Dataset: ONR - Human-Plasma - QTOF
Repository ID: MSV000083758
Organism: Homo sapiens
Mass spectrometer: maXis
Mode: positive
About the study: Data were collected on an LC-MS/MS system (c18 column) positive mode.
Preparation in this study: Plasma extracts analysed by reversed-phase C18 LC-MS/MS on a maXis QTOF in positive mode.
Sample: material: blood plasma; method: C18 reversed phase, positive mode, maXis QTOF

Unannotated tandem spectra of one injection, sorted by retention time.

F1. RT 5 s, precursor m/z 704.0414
602.0216	22
622.0269	4
644.0108	100
645.0080	15
685.9744	6

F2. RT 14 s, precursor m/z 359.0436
126.9731	6
132.0033	25
146.0189	11
160.0347	5
175.0440	4
199.9910	34
204.0249	24
226.0059	9
243.0337	6
255.0328	22
257.0487	15
269.0490	100
270.0521	7
271.0620	5
287.0615	8
301.0383	34
315.0526	10
359.0434	63

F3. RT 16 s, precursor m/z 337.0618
132.0030	50
138.0530	9
146.0185	43
160.0340	9
175.0452	25
178.0091	29
189.0610	9
203.0767	34
204.0245	73
217.0553	13
221.0509	11
233.0505	25
235.0670	7
247.0661	6
261.0464	16
279.0562	77
280.0601	7
337.0619	100

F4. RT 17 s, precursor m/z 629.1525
204.0253	3
315.0799	11
337.0620	100
338.0646	14
339.0657	2

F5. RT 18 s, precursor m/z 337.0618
132.0031	40
134.0184	8
138.0525	9
146.0190	41
175.0448	25
178.0085	29
203.0771	38
204.0240	67
217.0562	8
221.0489	10
231.0551	9
233.0525	22
235.0681	10
261.0452	16
279.0549	60
280.0556	8
317.0576	9
337.0608	100

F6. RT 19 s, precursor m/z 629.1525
160.0591	3
204.0240	4
279.0588	2
293.1019	2
315.0801	14
337.0620	100
338.0653	11

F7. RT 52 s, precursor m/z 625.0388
393.9719	2
455.9872	2
475.9943	2
477.9898	4
540.0065	11
558.0168	4
622.0287	100
623.0318	18

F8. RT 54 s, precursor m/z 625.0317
393.9716	2
455.9878	2
475.9939	2
477.9893	4
540.0059	11
558.0170	4
622.0289	100
623.0319	18

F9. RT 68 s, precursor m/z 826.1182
188.0705	29
189.0731	5
205.0973	13
622.0284	100
623.0347	18

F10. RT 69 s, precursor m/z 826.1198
188.0704	32
189.0738	5
205.0975	13
206.0997	3
539.9976	2
622.0294	100
623.0339	17

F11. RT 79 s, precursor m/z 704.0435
582.0250	5
602.0208	18
644.0090	100
645.0142	22

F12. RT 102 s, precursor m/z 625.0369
393.9703	2
475.9934	2
477.9894	4
540.0067	11
558.0173	4
622.0287	100
623.0317	17

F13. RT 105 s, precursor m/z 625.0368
393.9712	2
475.9933	2
477.9893	4
540.0057	12
558.0173	3
622.0287	100
623.0320	18

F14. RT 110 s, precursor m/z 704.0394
582.0070	5
602.0179	9
644.0086	100
645.0142	15

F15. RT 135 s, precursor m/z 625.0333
393.9709	2
455.9875	2
475.9934	2
477.9894	4
540.0059	11
558.0168	4
622.0291	100
623.0318	17

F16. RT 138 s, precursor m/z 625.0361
393.9715	2
455.9869	2
475.9933	2
477.9894	4
540.0063	11
558.0163	4
622.0284	100
623.0312	18

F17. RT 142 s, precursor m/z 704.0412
602.0202	10
622.0317	5
644.0104	100
645.0136	21

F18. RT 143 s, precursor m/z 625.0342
393.9708	2
475.9926	2
477.9901	4
540.0067	11
558.0163	3
622.0283	100
623.0312	18

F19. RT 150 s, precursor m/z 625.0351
393.9723	2
455.9879	2
475.9931	2
477.9897	5
540.0060	11
558.0158	3
622.0289	100
623.0321	18

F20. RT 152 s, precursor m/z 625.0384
393.9718	2
455.9867	2
475.9957	3
477.9898	4
540.0063	11
558.0151	3
622.0288	100
623.0317	17

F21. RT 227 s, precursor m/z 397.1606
115.9588	2
361.1855	5
397.1599	100

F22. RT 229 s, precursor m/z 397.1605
115.9578	3
234.1482	5
361.1855	11
397.1610	100

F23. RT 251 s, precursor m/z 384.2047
205.0860	13
251.0801	12
384.2048	100

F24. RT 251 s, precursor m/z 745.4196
80.9481	3
705.9716	3
745.4173	100

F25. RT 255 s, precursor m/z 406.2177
233.0701	16
246.1831	40
341.2401	12
344.0174	12
406.2178	100

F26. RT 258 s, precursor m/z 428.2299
133.0877	5
183.0832	6
196.0827	5
233.0717	6
425.2314	9
425.7272	9
428.2297	100

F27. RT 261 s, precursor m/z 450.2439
89.0605	2
133.0852	3
177.1118	4
278.0990	2
288.1965	2
321.1181	2
436.2737	2
447.2335	8
447.7360	7
448.2359	6
450.2435	100

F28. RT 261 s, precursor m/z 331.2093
133.1000	2
227.0832	2
240.0887	2
241.0943	4
255.1138	11
256.1177	3
329.1914	5
331.2097	100

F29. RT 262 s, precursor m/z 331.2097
84.9585	1
123.1171	2
199.1205	2
227.1184	3
237.1001	2
240.0656	2
255.1119	12
256.1168	1
329.1920	7
331.2087	100

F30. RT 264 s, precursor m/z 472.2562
80.9486	2
177.1114	2
251.0775	2
469.2421	5
469.7490	7
470.2600	2
472.2576	100

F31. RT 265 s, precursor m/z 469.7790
89.0592	100
291.1262	62
453.2639	73
468.2115	57

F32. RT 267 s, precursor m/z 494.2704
89.0581	3
133.0862	3
144.0789	1
233.0648	1
332.2231	3
350.2333	1
354.1960	1
365.1475	1
491.1578	9
491.2578	3
491.7592	2
492.1629	3
492.2635	2
492.2974	4
494.2708	100

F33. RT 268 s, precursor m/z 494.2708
300.1959	6
332.2241	15
333.0603	7
385.0434	6
455.1770	7
465.2755	6
491.1611	63
491.7682	6
492.1661	32
492.2913	8
494.2702	100

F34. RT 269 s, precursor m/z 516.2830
89.0597	1
133.0880	3
137.0952	1
177.1123	2
333.0619	2
349.0267	2
513.2755	7
513.7729	4
514.2801	1
516.2820	100

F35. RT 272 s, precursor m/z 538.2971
133.0902	3
144.0792	3
177.1175	3
233.0661	3
249.1163	3
535.2942	5
536.2936	6
538.2957	100

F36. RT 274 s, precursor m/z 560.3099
89.0602	2
131.0674	1
133.0866	2
199.0204	1
262.1200	1
387.2177	2
557.2966	2
557.7944	1
558.3094	1
560.3083	100

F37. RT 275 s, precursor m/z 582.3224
89.0606	3
177.1108	2
221.1474	3
579.3183	4
582.3210	100

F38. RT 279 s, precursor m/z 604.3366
80.9471	7
133.0867	6
601.3191	6
601.8249	4
604.3362	100

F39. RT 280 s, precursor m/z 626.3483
393.9689	2
394.9720	3
476.9975	3
477.9898	2
478.9927	4
540.0094	3
541.0089	12
542.0125	3
559.0172	3
622.0289	4
623.0309	100
624.0338	28
626.3459	13

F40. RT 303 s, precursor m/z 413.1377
133.1001	7
142.9382	100
144.9346	11
145.1011	15
159.1152	5
183.1134	6
197.1332	6
213.1647	15
253.1958	20
254.2013	17
297.0586	5

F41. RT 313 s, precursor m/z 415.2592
91.0535	5
98.0976	12
114.0917	3
116.1058	9
138.1277	3
156.1390	19
174.1493	100
175.1531	5
181.1026	5
282.1501	17
283.1558	5
321.2592	3

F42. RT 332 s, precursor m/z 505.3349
504.3136	5
505.3326	100

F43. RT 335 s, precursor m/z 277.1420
171.0345	3
173.0500	7
201.0470	100
202.0496	9
219.0572	33
220.0609	4
277.1428	5

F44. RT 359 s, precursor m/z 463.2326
117.0542	7
141.0171	39
149.0580	8
165.0939	9
191.1075	100
192.1097	9
205.1212	54
217.1219	34
231.1379	8
245.1530	15
253.1984	16
254.1951	7
271.2064	18
272.2084	10
287.1994	41
288.2017	7
316.2652	6
461.2449	9

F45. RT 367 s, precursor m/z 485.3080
482.2737	5
483.2904	10
485.3090	100

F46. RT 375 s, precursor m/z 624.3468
255.2112	3
393.9705	3
455.9873	3
475.9936	3
477.9892	5
540.0060	12
558.0168	4
622.0289	100

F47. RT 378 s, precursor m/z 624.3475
393.9711	3
455.9879	2
475.9938	3
477.9894	4
540.0059	11
558.0164	4
622.0286	100

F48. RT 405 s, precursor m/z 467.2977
80.9482	5
464.2690	4
465.2846	11
467.2969	100

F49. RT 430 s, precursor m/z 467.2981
121.0998	5
465.2824	11
467.2990	100

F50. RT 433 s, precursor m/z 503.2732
80.9473	10
335.2346	11
339.1827	12
443.2069	13
467.2985	100
468.2994	24
501.2599	12

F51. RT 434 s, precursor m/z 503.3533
443.2177	4
467.2964	19
469.3086	4
503.3548	100

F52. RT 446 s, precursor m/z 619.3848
125.9909	5
289.9429	6
290.9271	5
291.9401	4
331.9545	9
351.9599	8
373.9642	4
393.9702	20
395.9658	4
413.9764	13
415.9726	12
455.9870	18
457.9824	6
475.9944	22
477.9900	38
540.0068	100
541.0092	7
558.0167	32

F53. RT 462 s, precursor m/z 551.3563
80.9474	6
249.1808	7
256.8214	7
321.2400	7
323.2567	5
345.2381	6
395.1677	8
551.3535	100

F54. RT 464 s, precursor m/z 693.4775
343.2303	3
345.2378	4
691.4352	3
693.4755	100

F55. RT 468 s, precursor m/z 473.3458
140.0383	14
343.2141	2
355.2121	2
473.3447	100

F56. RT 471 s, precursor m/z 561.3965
287.1608	3
317.2136	2
561.3979	100

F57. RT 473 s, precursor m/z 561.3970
80.9474	4
343.2263	5
561.4005	100

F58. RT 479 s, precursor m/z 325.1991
186.2228	100
323.1459	12
325.1989	95

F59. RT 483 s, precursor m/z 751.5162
343.2232	4
751.5183	100

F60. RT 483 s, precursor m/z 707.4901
707.4922	100

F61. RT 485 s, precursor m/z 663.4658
369.1954	2
425.2935	2
663.4649	100

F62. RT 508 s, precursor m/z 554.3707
551.6349	17
552.6351	5
554.3707	100

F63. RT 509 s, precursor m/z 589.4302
138.9080	2
140.9031	3
411.3611	2
519.2639	2
558.0193	3
587.5487	11
589.4293	100

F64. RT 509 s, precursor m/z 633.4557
353.2715	5
519.2614	7
633.4547	100

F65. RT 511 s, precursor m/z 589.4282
587.5452	17
589.4301	100

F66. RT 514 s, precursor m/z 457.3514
297.2083	2
343.2198	12
345.2380	2
399.2680	2
457.3518	100

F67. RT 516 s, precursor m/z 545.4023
343.2216	2
345.2375	4
400.8353	3
494.0123	3
545.4030	100

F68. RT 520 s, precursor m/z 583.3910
255.2295	6
581.3401	5
583.3964	100

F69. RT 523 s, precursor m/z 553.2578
196.8664	2
419.1863	6
550.6283	35
551.6331	18
553.2557	100

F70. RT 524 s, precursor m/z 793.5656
123.0432	4
256.8202	5
635.1299	5
793.5654	100

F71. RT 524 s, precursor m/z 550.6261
119.0870	13
256.8195	7
419.1840	9
550.6298	100

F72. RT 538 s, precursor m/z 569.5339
109.1013	5
113.0796	9
123.0414	14
133.0856	5
140.0690	5
169.0462	5
197.0779	11
209.0848	5
235.1362	6
311.3075	5
313.2965	6
317.2507	9
551.5225	17
552.5248	9
566.6223	9
567.3621	9
567.6243	5
569.5327	100

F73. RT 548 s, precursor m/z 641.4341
121.0142	4
197.0759	5
283.2634	15
284.2666	4
297.1344	4
311.2957	7
463.2458	4
639.4001	5
641.4341	100

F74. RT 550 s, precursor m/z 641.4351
82.9448	3
140.0668	3
184.8922	3
196.8674	4
283.2614	12
284.2684	4
311.2965	7
341.1546	4
641.4351	100
